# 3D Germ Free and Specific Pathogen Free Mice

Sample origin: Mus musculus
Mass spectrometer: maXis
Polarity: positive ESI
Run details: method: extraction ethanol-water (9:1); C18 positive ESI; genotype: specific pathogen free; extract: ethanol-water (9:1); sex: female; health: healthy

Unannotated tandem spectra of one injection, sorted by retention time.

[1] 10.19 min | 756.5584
87.0428 (31), 88.1050 (31), 184.0723 (56), 192.0122 (30), 246.0613 (31), 496.3566 (40), 588.3870 (38), 650.4545 (32), 698.4888 (29), 756.5588 (999)

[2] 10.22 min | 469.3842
113.0046 (158), 179.9667 (91), 229.2103 (136), 268.1903 (95), 283.1799 (99), 284.8315 (97), 404.4060 (142), 427.3318 (116), 433.3855 (102), 469.3843 (999)

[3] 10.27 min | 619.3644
104.1080 (180), 190.8958 (160), 204.1332 (196), 248.8634 (191), 285.8189 (174), 321.2251 (180), 483.2824 (182), 616.5849 (247), 617.2721 (163), 619.3678 (999)

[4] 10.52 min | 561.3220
100.9118 (201), 199.0723 (168), 216.1157 (165), 221.2245 (180), 275.2381 (198), 282.2770 (189), 528.8601 (195), 559.3848 (780), 559.5119 (255), 561.3278 (999)

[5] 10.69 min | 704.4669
157.1226 (999), 158.1308 (407), 215.1646 (459), 229.1423 (329), 264.1756 (307), 429.2835 (333), 621.9482 (372), 692.0903 (407), 699.6097 (368), 704.4688 (593)

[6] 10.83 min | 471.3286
172.0762 (222), 173.0764 (129), 188.1456 (155), 201.1195 (218), 216.1358 (257), 423.2862 (131), 424.4279 (143), 426.3795 (155), 469.4079 (129), 471.3288 (999)

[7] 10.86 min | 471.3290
98.9823 (128), 172.0866 (121), 201.1178 (136), 207.0975 (142), 210.0919 (163), 216.1386 (111), 266.1078 (113), 302.8275 (113), 370.2416 (105), 471.3279 (999)

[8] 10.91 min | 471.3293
82.9473 (158), 90.9774 (131), 158.1484 (160), 186.8854 (127), 273.1848 (158), 294.1496 (139), 339.1542 (120), 369.2028 (160), 469.3814 (184), 471.3253 (999)

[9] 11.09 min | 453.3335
90.9799 (100), 115.9642 (68), 185.0338 (64), 186.9395 (80), 187.0358 (999), 188.0398 (120), 195.1265 (68), 218.9156 (83), 220.2089 (65), 453.3306 (118)

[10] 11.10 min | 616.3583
158.9642 (186), 189.0791 (118), 226.9409 (113), 314.9923 (111), 423.2001 (116), 519.2910 (130), 570.3700 (130), 571.3761 (175), 573.3478 (149), 616.3575 (999)

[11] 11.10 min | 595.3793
172.0793 (830), 173.0816 (532), 214.0879 (334), 331.1115 (419), 336.2737 (999), 429.3321 (463), 435.3424 (862), 436.3407 (378), 548.3911 (330), 595.3716 (918)

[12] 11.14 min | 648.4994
164.9177 (318), 349.1677 (457), 350.1690 (467), 351.1805 (593), 352.1906 (353), 364.1913 (431), 615.4678 (714), 630.4892 (999), 631.4917 (545), 632.4913 (441)

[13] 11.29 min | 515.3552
182.9656 (148), 228.9487 (150), 243.0555 (141), 256.2664 (204), 319.2259 (141), 321.3141 (157), 467.3817 (161), 469.4468 (177), 480.1888 (159), 515.3572 (999)

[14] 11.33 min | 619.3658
135.0049 (128), 190.0179 (136), 206.8974 (130), 216.9263 (120), 455.1761 (132), 573.3554 (134), 594.3968 (165), 604.4639 (128), 617.4037 (260), 619.3613 (999)

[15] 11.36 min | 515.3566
107.9664 (119), 191.1131 (131), 196.1055 (157), 217.9923 (133), 237.1084 (121), 284.8120 (127), 315.1516 (133), 329.1619 (131), 513.4017 (123), 515.3544 (999)

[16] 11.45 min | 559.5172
123.1138 (120), 226.9519 (131), 286.9935 (144), 311.2935 (99), 359.9529 (97), 413.4063 (125), 515.3062 (101), 557.3731 (99), 557.4307 (151), 559.5173 (999)

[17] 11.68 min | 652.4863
106.0517 (150), 162.9992 (129), 247.1536 (137), 528.6587 (145), 551.3241 (152), 584.4962 (999), 585.4978 (656), 586.5059 (191), 631.9160 (141), 649.5597 (239)

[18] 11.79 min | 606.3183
107.9643 (141), 158.9646 (251), 172.0815 (148), 262.8752 (152), 298.9727 (173), 490.2910 (148), 560.3308 (257), 603.4028 (297), 604.4548 (221), 606.3159 (999)

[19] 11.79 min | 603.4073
137.0591 (710), 177.0743 (999), 205.0460 (696), 230.9806 (762), 256.9179 (736), 270.9756 (696), 301.0006 (802), 352.8156 (828), 378.2640 (854), 539.1092 (788)

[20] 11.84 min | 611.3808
117.9554 (323), 229.1452 (357), 336.2679 (323), 347.0895 (401), 551.3837 (458), 584.3737 (343), 608.3221 (999), 608.7362 (521), 609.0522 (347), 609.3217 (584)

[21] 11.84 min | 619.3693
133.0860 (159), 142.9417 (144), 163.8949 (168), 176.0633 (177), 325.2291 (162), 515.3204 (186), 616.4897 (157), 617.4153 (211), 617.4755 (157), 619.3722 (999)

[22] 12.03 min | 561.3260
154.9820 (187), 211.1016 (169), 284.2952 (164), 351.8491 (161), 457.2773 (161), 485.2421 (164), 515.3281 (273), 559.3812 (718), 559.5197 (284), 561.3237 (999)

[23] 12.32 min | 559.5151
218.9537 (111), 222.9752 (115), 226.9497 (107), 303.8207 (104), 350.9057 (109), 386.9493 (102), 437.1923 (106), 515.3131 (208), 557.4462 (122), 559.5148 (999)

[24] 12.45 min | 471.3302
184.9820 (116), 211.9830 (109), 283.2599 (112), 291.0816 (93), 381.6884 (124), 384.3105 (143), 427.2643 (97), 454.6833 (101), 469.3759 (97), 471.3281 (999)

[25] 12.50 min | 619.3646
82.9434 (160), 158.9612 (142), 449.0754 (142), 475.2561 (151), 521.4160 (175), 558.3610 (146), 575.2414 (180), 617.4383 (169), 617.5338 (226), 619.3647 (999)

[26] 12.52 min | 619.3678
162.0517 (184), 164.9187 (96), 175.0327 (108), 183.0623 (108), 216.9244 (106), 359.6812 (90), 432.2980 (99), 573.3605 (109), 617.4062 (127), 619.3634 (999)

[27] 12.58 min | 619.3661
80.9532 (200), 115.9620 (149), 216.9232 (144), 268.9619 (173), 418.2491 (144), 449.0967 (144), 548.5594 (178), 602.4466 (161), 603.4608 (166), 619.3643 (999)

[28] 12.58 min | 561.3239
330.8324 (95), 426.1365 (87), 444.3030 (81), 515.3255 (79), 516.3159 (119), 554.9329 (85), 559.2382 (81), 559.3782 (773), 559.5169 (416), 561.3225 (999)

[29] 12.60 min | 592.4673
202.1243 (375), 309.9449 (159), 348.0655 (148), 466.9713 (144), 549.4012 (214), 560.2969 (146), 576.4367 (999), 577.4363 (513), 590.3724 (242), 592.4686 (934)

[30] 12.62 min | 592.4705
202.1231 (195), 216.1364 (216), 217.1467 (150), 252.8728 (135), 497.4691 (115), 576.4427 (447), 577.4502 (482), 588.5493 (105), 589.3915 (118), 592.4711 (999)
